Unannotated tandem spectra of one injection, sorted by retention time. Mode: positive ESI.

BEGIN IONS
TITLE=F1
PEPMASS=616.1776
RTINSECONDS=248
616.180 50
614.176 4
559.168 6
558.166 22
557.167 70
556.162 2
555.170 8
543.148 1
542.129 2
511.159 1
500.156 6
499.153 33
499.098 1
498.152 100
497.208 2
497.143 37
497.078 1
496.151 9
495.149 5
485.136 3
484.134 5
483.129 14
482.112 3
471.128 2
470.116 2
469.110 2
468.103 5
467.104 1
184.075 2
128.051 1
125.004 2
98.987 1
91.056 1
89.062 2
86.098 1
END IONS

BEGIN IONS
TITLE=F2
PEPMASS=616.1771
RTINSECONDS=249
616.177 63
614.182 6
559.168 5
558.169 25
557.163 72
557.091 1
556.175 3
555.166 5
543.144 2
542.148 2
526.150 2
513.138 1
512.165 2
500.155 7
499.153 31
499.061 1
498.151 100
497.142 33
496.151 6
495.141 3
486.137 1
485.139 3
484.132 8
483.127 13
482.118 2
471.115 2
470.112 1
469.113 2
468.106 3
467.098 2
319.052 1
314.141 1
184.077 2
125.002 1
93.073 2
83.088 1
END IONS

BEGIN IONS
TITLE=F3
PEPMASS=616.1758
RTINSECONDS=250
616.177 60
614.178 4
560.174 1
559.168 5
558.167 27
558.109 2
557.230 1
557.162 66
556.173 4
555.166 4
543.156 1
542.152 2
512.163 1
511.286 1
500.156 4
499.154 28
498.220 2
498.149 100
498.076 2
497.141 29
496.156 8
495.141 4
485.140 2
484.134 6
483.126 18
482.125 4
481.133 1
471.128 3
470.124 2
469.116 3
467.094 1
456.089 2
184.077 3
152.080 1
125.005 1
86.097 2
END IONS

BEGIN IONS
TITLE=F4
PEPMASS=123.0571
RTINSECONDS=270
123.057 100
110.063 2
106.030 6
96.045 11
83.063 4
81.055 1
80.052 72
80.023 2
79.047 2
78.036 3
END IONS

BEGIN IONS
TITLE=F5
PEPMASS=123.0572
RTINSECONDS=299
123.057 100
96.048 10
95.059 2
94.048 1
83.063 3
81.059 2
80.051 46
78.035 4
END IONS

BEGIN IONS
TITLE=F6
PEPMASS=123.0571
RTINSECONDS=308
123.056 100
109.054 2
106.033 3
97.048 1
96.049 10
96.031 2
84.057 2
83.063 4
82.068 2
81.056 2
80.052 52
79.060 3
78.037 10
END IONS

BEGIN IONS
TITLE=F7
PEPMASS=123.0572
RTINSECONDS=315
123.057 100
116.973 1
109.065 1
107.072 3
107.065 2
106.032 5
96.045 11
95.064 2
83.062 2
80.052 67
79.055 2
78.037 8
END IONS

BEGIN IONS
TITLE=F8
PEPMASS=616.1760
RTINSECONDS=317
616.177 63
614.166 3
613.653 3
559.169 13
558.166 29
557.165 65
556.162 4
555.187 4
511.146 6
501.139 3
500.295 3
500.155 4
499.233 3
499.153 36
498.149 100
497.143 34
496.157 7
495.153 5
484.131 10
483.126 10
482.126 5
473.136 3
471.137 3
468.110 4
465.266 3
461.803 4
451.097 3
447.297 4
446.223 3
359.207 3
283.035 4
264.270 3
160.974 5
95.085 3
91.058 8
87.046 5
END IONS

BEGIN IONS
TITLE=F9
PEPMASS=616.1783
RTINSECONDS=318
616.181 69
590.403 5
585.651 4
575.351 4
559.194 5
558.167 38
557.164 100
555.169 18
547.660 3
527.332 4
520.533 4
507.951 4
506.094 3
500.165 3
499.480 4
499.152 36
498.149 100
497.146 50
496.154 14
495.129 4
487.593 4
484.135 5
483.128 24
477.294 4
469.104 5
468.105 5
454.085 7
449.071 5
331.211 7
329.253 4
182.031 3
175.133 4
168.037 4
93.069 3
87.044 7
81.072 4
END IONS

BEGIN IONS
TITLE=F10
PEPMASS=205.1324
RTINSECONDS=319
187.096 12
163.124 11
144.101 13
132.061 18
121.077 13
95.087 10
85.029 100
END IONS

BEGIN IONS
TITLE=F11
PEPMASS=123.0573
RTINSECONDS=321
123.057 100
107.064 1
96.047 3
94.065 2
83.060 2
82.067 1
81.056 3
80.052 57
78.034 4
END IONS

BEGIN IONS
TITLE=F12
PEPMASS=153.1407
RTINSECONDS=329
153.139 100
125.111 12
125.081 10
124.087 13
END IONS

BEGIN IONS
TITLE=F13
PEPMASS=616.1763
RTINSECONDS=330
616.175 39
614.172 5
591.372 3
571.389 3
559.170 3
558.168 28
557.163 65
557.099 6
555.166 9
542.142 4
500.156 7
499.155 23
499.102 5
498.151 100
497.143 27
496.155 6
487.353 5
485.135 5
484.136 9
483.132 10
482.690 3
468.179 5
453.101 4
441.302 3
391.244 4
297.280 6
280.262 4
249.072 4
195.149 4
182.084 3
141.961 4
124.039 4
115.088 4
93.075 5
91.056 3
87.048 7
END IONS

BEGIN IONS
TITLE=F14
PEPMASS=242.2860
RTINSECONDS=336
242.288 100
198.225 7
177.043 6
172.113 10
130.050 8
129.055 21
123.115 10
121.061 13
113.015 18
95.019 9
93.072 14
85.097 7
84.059 7
83.080 11
END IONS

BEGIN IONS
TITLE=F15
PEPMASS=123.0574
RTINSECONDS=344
123.057 100
110.085 1
105.070 1
101.943 1
97.898 1
96.047 9
84.061 2
81.052 2
80.051 93
78.036 5
77.040 2
END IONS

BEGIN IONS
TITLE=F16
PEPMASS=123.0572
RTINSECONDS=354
123.057 100
112.034 2
106.031 6
105.072 2
105.047 1
98.950 2
97.051 3
96.048 12
84.045 2
83.064 5
81.056 5
80.052 97
78.037 8
END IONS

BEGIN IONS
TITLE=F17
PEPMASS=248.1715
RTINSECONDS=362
206.140 6
205.152 6
190.098 5
189.121 7
171.071 5
165.116 8
149.091 4
148.089 18
125.094 12
124.089 100
110.068 6
107.062 26
85.033 7
83.064 19
END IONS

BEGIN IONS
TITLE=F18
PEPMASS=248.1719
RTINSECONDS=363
248.172 6
189.116 5
165.113 8
152.064 3
149.091 8
148.088 38
125.091 18
124.089 100
119.063 5
107.059 6
98.013 4
93.041 5
82.051 5
81.032 2
77.008 9
END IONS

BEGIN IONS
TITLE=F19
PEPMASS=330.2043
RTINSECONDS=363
330.208 6
328.267 12
309.049 10
286.139 4
283.154 20
271.958 9
258.095 13
236.123 9
231.118 6
218.870 7
213.079 15
207.125 13
201.116 4
199.088 7
189.114 8
165.113 28
159.090 12
148.091 45
124.089 100
116.974 10
108.048 10
84.066 15
83.062 29
76.936 11
74.938 9
END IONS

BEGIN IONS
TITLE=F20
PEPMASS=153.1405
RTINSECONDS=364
153.140 100
123.080 8
117.959 4
96.082 10
94.067 13
END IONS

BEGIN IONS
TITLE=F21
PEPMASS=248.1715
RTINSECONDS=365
206.152 9
193.957 6
190.109 6
189.117 6
165.114 4
161.131 6
148.092 23
125.084 5
124.089 100
108.086 6
107.067 4
83.062 11
END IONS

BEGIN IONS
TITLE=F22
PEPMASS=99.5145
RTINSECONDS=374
97.013 100
92.951 15
88.007 43
87.983 10
74.937 13
END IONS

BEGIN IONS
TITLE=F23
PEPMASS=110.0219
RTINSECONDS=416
105.016 12
99.950 34
96.011 89
95.990 10
90.943 8
87.124 13
87.007 100
END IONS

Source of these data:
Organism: Mus musculus
Acquired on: maXis
Preparation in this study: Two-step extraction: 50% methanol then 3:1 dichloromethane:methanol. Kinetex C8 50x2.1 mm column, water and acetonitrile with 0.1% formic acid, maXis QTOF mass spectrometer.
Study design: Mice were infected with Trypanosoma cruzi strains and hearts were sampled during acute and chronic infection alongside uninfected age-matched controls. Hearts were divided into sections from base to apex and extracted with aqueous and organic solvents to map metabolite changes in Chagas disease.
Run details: material: heart tissue; health: chronic Trypanosoma cruzi infection (Chagas disease)
Project: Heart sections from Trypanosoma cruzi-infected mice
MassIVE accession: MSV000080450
